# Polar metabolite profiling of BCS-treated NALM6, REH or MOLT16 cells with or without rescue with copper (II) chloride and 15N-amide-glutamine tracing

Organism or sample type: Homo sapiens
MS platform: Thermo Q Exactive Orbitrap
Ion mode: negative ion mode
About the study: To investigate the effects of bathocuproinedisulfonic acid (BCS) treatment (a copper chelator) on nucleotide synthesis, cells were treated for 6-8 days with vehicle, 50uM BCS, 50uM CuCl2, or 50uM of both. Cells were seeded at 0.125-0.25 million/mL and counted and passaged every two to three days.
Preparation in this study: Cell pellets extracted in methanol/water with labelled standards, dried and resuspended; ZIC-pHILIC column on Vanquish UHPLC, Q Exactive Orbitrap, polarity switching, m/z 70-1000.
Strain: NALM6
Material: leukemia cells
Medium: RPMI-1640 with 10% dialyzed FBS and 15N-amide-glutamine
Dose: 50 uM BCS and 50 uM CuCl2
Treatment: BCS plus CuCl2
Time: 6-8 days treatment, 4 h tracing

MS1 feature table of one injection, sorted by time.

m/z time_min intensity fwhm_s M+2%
231.015 12.21 4.1e5 12 -
194.929 12.21 3.1e5 9 -
115.078 12.21 2.1e5 444 -
252.461 12.23 1.8e6 17 -
78.959 12.23 3.9e5 18 -
402.996 12.23 3.3e5 15 -
494.944 12.23 2.5e5 9 -
112.019 12.23 1.8e5 17 -
403.993 12.25 9.8e5 15 2
392.904 12.25 4.0e5 15 14
504.931 12.26 8.3e5 15 -
251.962 12.26 5.8e5 14 -
186.006 12.26 5.1e5 18 -
391.033 12.26 3.6e5 23 -
253.459 12.26 2.6e5 14 -
365.037 12.26 2.5e5 17 -
142.016 12.26 2.2e5 23 -
440.050 12.26 2.0e5 9 -
174.042 12.26 1.9e5 14 -
442.018 12.26 1.7e5 18 -
438.034 12.26 1.6e5 12 -
351.038 12.28 1.7e5 14 -
316.031 12.28 1.5e5 15 -
318.047 12.29 2.7e5 13 -
445.009 12.29 2.5e5 18 -
71.014 12.29 1.8e5 106 -
527.909 12.29 1.4e5 17 -
158.926 12.29 1.4e5 17 -
274.058 12.29 1.4e5 15 -
290.968 12.31 5.1e5 15 -
294.994 12.31 5.1e5 17 -
244.047 12.31 4.2e5 12 -
124.018 12.31 4.0e5 15 -
123.010 12.31 2.6e5 20 -
125.026 12.31 2.6e5 24 -
407.028 12.31 2.0e5 24 -
177.005 12.31 1.9e5 24 -
293.998 12.31 1.7e5 15 -
372.971 12.33 2.6e5 14 -
212.990 12.34 3.6e5 17 -
415.956 12.34 3.0e5 16 -
155.020 12.36 1.8e5 18 -
191.030 12.36 1.5e5 18 -
191.012 12.36 1.4e5 15 -
111.010 12.39 2.2e6 26 -
310.989 12.39 5.4e5 15 2
262.057 12.39 1.4e5 14 -
607.062 12.41 2.9e5 12 -
388.967 12.41 2.2e5 16 -
168.992 12.41 2.1e5 15 -
309.993 12.41 1.7e5 14 -
112.990 12.41 1.6e5 24 -
351.057 12.41 1.2e5 45 -
426.071 12.44 3.5e5 19 -
265.021 12.44 1.6e5 6 -
604.071 12.44 1.3e5 11 -
395.969 12.46 1.7e6 8 -
257.982 12.46 1.6e6 3 19
306.986 12.46 1.3e6 8 -
396.960 12.46 9.3e5 5 -
304.996 12.46 2.4e5 5 -
360.972 12.46 2.1e5 21 -
333.047 12.46 1.9e5 27 -
308.981 12.46 1.5e5 7 -
229.987 12.46 1.3e5 6 -
201.041 12.51 1.8e5 17 -
219.015 12.51 1.4e5 14 -
73.030 12.51 1.2e5 66 -
504.946 12.54 2.3e5 12 -
78.959 12.54 2.1e5 15 -
481.978 12.56 1.0e6 15 -
252.468 12.56 7.8e5 14 -
505.942 12.56 4.8e5 14 13
402.012 12.56 1.2e5 11 -
483.972 12.58 1.5e6 16 -
251.470 12.58 3.2e5 15 -
482.976 12.59 8.5e5 15 -
251.969 12.59 3.8e5 14 -
421.064 12.59 2.7e5 17 -
503.947 12.59 2.3e5 15 -
449.058 12.59 1.7e5 17 -
362.043 12.59 1.3e5 18 -
353.052 12.59 1.2e5 15 -
363.038 12.61 5.6e5 17 -
257.982 12.61 5.9e5 6 21
404.006 12.61 2.0e5 17 -
307.990 12.61 1.2e5 7 -
403.009 12.61 1.2e5 14 -
381.049 12.63 1.7e6 14 -
380.053 12.64 5.5e5 12 -
247.010 12.64 4.2e5 12 -
337.042 12.64 3.3e5 29 -
360.058 12.64 2.3e5 12 -
252.968 12.64 2.0e5 16 -
166.016 12.64 1.9e5 21 -
184.026 12.64 1.7e5 12 -
143.073 12.64 1.2e5 53 -
153.991 12.66 3.0e5 9 -
96.978 12.66 2.6e5 466 -
140.037 12.66 2.3e5 18 -
197.969 12.66 1.6e5 6 -
305.076 12.66 1.6e5 10 -
101.061 12.66 1.2e5 155 -
359.026 12.68 2.4e5 15 -
197.978 12.69 1.9e6 14 -
198.060 12.69 7.8e5 11 -
304.079 12.69 4.1e5 12 -
154.986 12.69 3.8e5 9 -
382.052 12.69 2.4e5 12 -
154.048 12.69 2.0e5 11 -
330.047 12.69 1.9e5 15 -
81.046 12.69 1.6e5 83 -
286.069 12.69 1.6e5 7 -
129.094 12.69 1.5e5 443 -
398.058 12.69 1.3e5 22 -
151.995 12.71 9.8e5 9 -
138.987 12.71 8.8e5 15 -
87.009 12.71 6.2e5 14 -
115.042 12.71 2.4e5 444 -
110.001 12.71 1.4e5 11 -
94.996 12.71 1.4e5 15 -
96.004 12.71 1.3e5 15 -
87.045 12.71 1.2e5 30 -
173.010 12.74 1.1e6 14 -
197.913 12.74 1.1e6 9 -
124.996 12.74 9.0e5 18 -
168.985 12.74 8.3e5 15 -
125.004 12.74 7.3e5 17 -
319.031 12.74 5.6e5 18 -
154.998 12.74 4.4e5 15 -
165.021 12.74 3.3e5 446 -
153.947 12.74 3.0e5 14 -
458.903 12.74 2.1e5 34 -
154.995 12.74 2.1e5 15 -
200.995 12.74 2.0e5 15 -
164.019 12.74 1.9e5 17 -
390.068 12.74 1.6e5 12 -
213.080 12.74 1.5e5 441 -
460.901 12.76 1.3e5 24 -
108.005 12.76 1.5e6 18 -
219.969 12.76 1.2e6 20 -
98.490 12.76 9.2e5 14 -
418.963 12.76 7.9e5 13 -
107.993 12.76 5.8e5 17 -
440.945 12.76 2.6e5 11 -
171.140 12.76 2.2e5 105 -
229.977 12.76 1.4e5 5 -
235.943 12.78 1.3e5 19 -
197.997 12.79 2.1e6 14 -
197.996 12.79 1.2e6 20 -
151.995 12.79 1.0e6 8 -
135.988 12.79 9.8e5 17 -
136.996 12.79 8.5e5 17 -
125.996 12.79 5.0e5 17 -
125.008 12.79 3.3e5 14 -
251.042 12.79 2.3e5 16 -
123.988 12.79 2.3e5 14 -
167.990 12.79 2.1e5 14 -
422.088 12.79 1.3e5 11 -
193.025 12.79 1.2e5 6 -
198.062 12.81 9.7e5 12 -
461.058 12.81 8.9e5 15 -
139.995 12.81 3.6e5 17 -
154.049 12.81 2.9e5 11 -
156.997 12.81 2.4e5 15 -
124.988 12.81 1.9e5 17 -
259.046 12.81 1.9e5 6 -
154.007 12.81 1.9e5 15 -
339.058 12.81 1.9e5 11 -
291.036 12.81 1.7e5 8 -
119.000 12.81 1.6e5 21 -
131.000 12.81 1.6e5 18 -
155.978 12.81 1.4e5 17 -
419.967 12.81 1.3e5 14 -
287.041 12.83 1.6e5 12 -
216.016 12.84 9.0e5 41 -
378.049 12.84 2.8e5 18 -
259.961 12.84 2.2e5 19 -
233.156 12.84 1.6e5 428 -
388.945 12.84 1.4e5 69 -
372.058 12.84 1.4e5 13 -
98.967 12.84 1.3e5 172 -
252.969 12.84 1.2e5 5 -
172.027 12.86 3.6e5 42 -
349.042 12.86 2.6e5 14 -
185.113 12.86 2.4e5 451 -
462.062 12.86 2.0e5 14 -
286.920 12.86 1.4e5 23 -
227.203 12.86 1.2e5 55 -
226.019 12.89 2.6e5 24 -
236.998 12.89 1.6e5 20 -
359.941 12.89 1.2e5 14 -
337.960 12.91 2.7e5 13 -
258.921 12.91 1.9e5 5 -
122.026 12.91 1.3e5 55 -
117.021 12.94 4.2e5 8 -
116.001 12.94 1.7e5 47 -
257.982 12.97 1.5e6 3 16
306.986 12.97 1.4e6 3 10
364.991 12.97 5.0e5 3 -
512.956 12.97 1.4e5 3 -
117.988 12.99 6.8e5 9 -
134.995 12.99 2.5e5 21 -
116.980 12.99 1.3e5 6 -
238.968 13.02 1.5e5 23 -
427.054 13.04 5.9e5 26 -
178.959 13.04 2.3e5 27 -
426.058 13.04 1.8e5 21 -
256.956 13.07 1.5e6 18 -
116.988 13.07 1.5e5 23 -
509.079 13.07 1.4e5 30 -
276.984 13.07 1.2e5 12 -
116.990 13.09 1.5e5 9 -
337.042 13.12 7.3e5 16 -
87.009 13.12 6.3e5 49 -
138.966 13.12 6.0e5 23 -
118.989 13.12 2.9e5 24 -
116.989 13.14 1.9e5 14 -
116.981 13.14 1.8e5 6 -
278.937 13.14 1.5e5 18 -
116.951 13.14 1.3e5 18 -
78.959 13.14 1.2e5 11 -
523.978 13.19 1.9e5 17 -
580.025 13.21 1.4e5 13 -
548.943 13.22 1.4e5 18 -
524.976 13.24 1.4e6 17 4
543.953 13.24 3.8e5 20 41
521.984 13.24 7.7e5 17 -
272.969 13.24 4.6e5 17 -
546.944 13.26 7.8e5 18 -
141.021 13.27 4.1e5 21 -
271.473 13.27 1.7e5 21 -
445.009 13.27 1.2e5 20 -
306.986 13.30 2.1e6 3 8
257.982 13.30 1.9e6 3 18
96.970 13.30 5.6e5 215 -
138.987 13.30 2.7e5 6 -
219.016 13.32 5.4e5 15 -
219.176 13.32 2.4e5 440 -
409.044 13.32 2.4e5 26 -
315.995 13.35 1.2e5 15 -
257.982 13.37 7.4e5 3 -
293.016 13.37 1.3e5 3 -
349.042 13.40 4.5e5 17 -
289.021 13.40 1.8e5 14 -
231.015 13.42 2.3e5 12 -
424.055 13.42 2.2e5 34 -
159.031 13.42 1.9e5 17 -
455.061 13.45 2.2e5 15 -
245.031 13.49 2.4e5 14 -
80.965 13.50 5.3e5 167 -
143.000 13.53 1.6e5 40 -
259.010 13.55 2.2e5 15 -
205.000 13.55 1.3e5 23 -
257.982 13.58 6.7e5 3 -
259.985 13.58 1.7e5 3 -
126.021 13.58 1.5e5 31 -
187.967 13.58 1.4e5 14 -
229.960 13.63 3.7e5 20 -
215.998 13.63 1.3e5 15 -
138.987 13.65 1.3e5 11 -
112.990 13.68 1.6e5 177 -
169.993 13.73 2.2e6 6 -
152.990 13.73 1.8e6 6 -
364.991 13.73 1.0e6 3 8
350.976 13.73 8.8e5 3 -
115.005 13.73 8.8e5 9 -
163.026 13.73 6.3e5 14 -
207.016 13.73 4.9e5 6 -
110.993 13.73 3.3e5 6 -
276.988 13.73 3.1e5 3 -
367.052 13.73 3.0e5 3 -
122.993 13.73 2.9e5 6 -
351.057 13.73 2.9e5 5 -
260.994 13.73 2.6e5 3 -
416.948 13.73 2.4e5 3 -
391.034 13.73 2.3e5 3 -
426.938 13.73 2.2e5 3 -
155.000 13.73 2.1e5 65 -
365.036 13.73 2.1e5 3 -
379.033 13.73 1.7e5 5 -
381.049 13.73 1.5e5 5 -
103.004 13.73 1.3e5 61 -
292.979 13.78 1.4e5 20 -
319.032 13.86 3.7e5 17 -
110.026 13.91 7.1e5 8 -
337.042 13.91 5.5e5 30 -
313.005 13.91 3.2e5 55 -
386.009 13.91 2.0e5 20 -
390.982 13.93 1.3e5 25 -
172.063 13.93 4.1e5 14 -
241.056 13.93 2.9e5 12 2
373.042 13.93 1.7e5 15 -
663.116 13.95 8.8e5 11 8
685.098 13.95 3.9e5 11 9
502.015 13.95 2.5e5 12 -
216.052 13.96 1.2e6 14 -
146.047 13.96 3.7e5 17 -
641.134 13.96 2.9e5 9 9
284.042 13.96 2.8e5 12 -
358.019 13.96 2.5e5 15 5
196.063 13.96 2.2e5 14 -
128.529 13.96 2.1e5 14 -
364.027 13.98 6.1e5 17 -
435.079 13.98 1.7e5 29 -
423.041 13.98 1.2e5 11 -
159.529 13.98 1.3e6 14 -
424.037 13.98 4.3e5 12 -
707.080 13.98 1.8e5 15 -
320.043 13.98 1.8e5 12 -
382.966 13.98 1.6e5 66 -
320.047 13.98 1.6e5 11 -
343.048 14.00 2.9e5 17 -
335.063 14.03 5.7e5 14 -
273.062 14.03 2.2e5 14 -
217.036 14.03 2.1e5 17 -
160.031 14.03 1.6e5 14 -
275.042 14.06 2.0e5 17 -
257.982 14.10 3.6e5 4 23
147.032 14.11 9.6e5 217 -
153.114 14.13 1.7e5 23 -
257.982 14.19 4.9e5 3 26
332.063 14.19 1.3e5 5 -
347.026 14.47 9.4e5 19 4
235.080 14.57 2.7e5 26 -
301.051 14.57 1.4e5 29 -
380.048 14.61 1.6e5 49 -
131.084 14.62 1.1e6 23 -
178.061 14.62 3.3e5 26 -
205.096 14.62 2.2e5 24 -
379.207 14.62 1.3e5 15 -
369.199 14.64 2.1e5 17 -
183.114 14.64 1.4e6 24 -
172.959 14.67 1.2e6 269 -
195.088 14.67 6.3e5 26 -
138.095 14.69 2.8e5 23 -
194.907 14.82 3.9e5 48 -
116.930 14.85 4.0e5 44 -
254.983 14.95 2.8e5 15 -
257.982 15.00 4.1e5 5 25
198.955 15.28 1.6e5 316 -
154.949 15.33 5.0e5 267 -
214.000 15.33 3.6e5 145 -
170.011 15.33 1.3e5 157 -
173.959 15.36 1.3e5 267 -
141.021 15.44 1.7e5 22 -
384.004 15.44 1.6e5 17 -
306.986 15.54 1.6e6 3 8
257.982 15.54 1.3e6 3 18
135.032 15.54 1.3e6 262 -
364.991 15.54 5.9e5 3 -
166.056 15.54 2.1e5 405 -
138.987 15.54 2.0e5 6 -
276.987 15.54 1.2e5 3 -
101.025 15.64 4.2e5 46 -
257.982 15.80 3.2e5 3 26
258.922 15.80 2.9e5 290 -
364.992 15.80 2.1e5 3 -
378.989 15.80 1.5e5 18 -
432.943 15.84 1.4e5 21 -
213.983 15.85 9.2e5 32 -
306.986 15.90 1.2e6 3 9
257.982 15.90 9.2e5 3 20
364.991 15.90 4.7e5 3 -
152.990 15.90 2.4e5 14 -
138.987 15.90 1.8e5 6 -
257.982 16.03 3.2e5 3 21
89.025 16.08 4.6e5 36 -
141.003 16.10 1.5e5 19 -
80.965 16.13 4.2e5 11 -
444.949 16.13 1.4e5 23 13
298.914 16.18 1.7e5 260 -
389.476 16.47 1.2e5 25 -
80.965 16.57 4.5e5 79 -
363.978 16.57 2.4e5 20 13
257.982 16.60 2.6e5 3 28
364.992 16.60 1.8e5 6 -
89.025 16.70 4.3e5 51 -
135.947 16.85 1.5e5 440 -
406.903 16.87 2.2e5 180 -
257.982 16.98 3.4e5 3 -
364.991 16.98 2.5e5 3 -
395.969 17.08 9.2e5 5 -
396.961 17.08 4.9e5 5 -
257.982 17.08 3.1e5 5 6
364.991 17.11 3.2e5 5 -
232.926 17.24 2.1e5 231 -
364.992 17.42 2.3e5 5 -
328.926 17.47 3.9e5 218 -
257.982 17.55 2.7e5 3 -
364.992 17.55 2.0e5 7 -
80.965 17.76 4.3e5 36 -
320.896 17.76 1.4e5 232 -
314.887 17.78 2.1e5 184 -
250.948 17.81 2.8e5 206 -
154.961 17.96 1.8e5 214 -
89.025 18.22 4.0e5 14 -
172.972 18.28 1.9e5 212 -
180.960 18.35 1.7e5 214 -
254.920 18.48 1.9e5 133 -
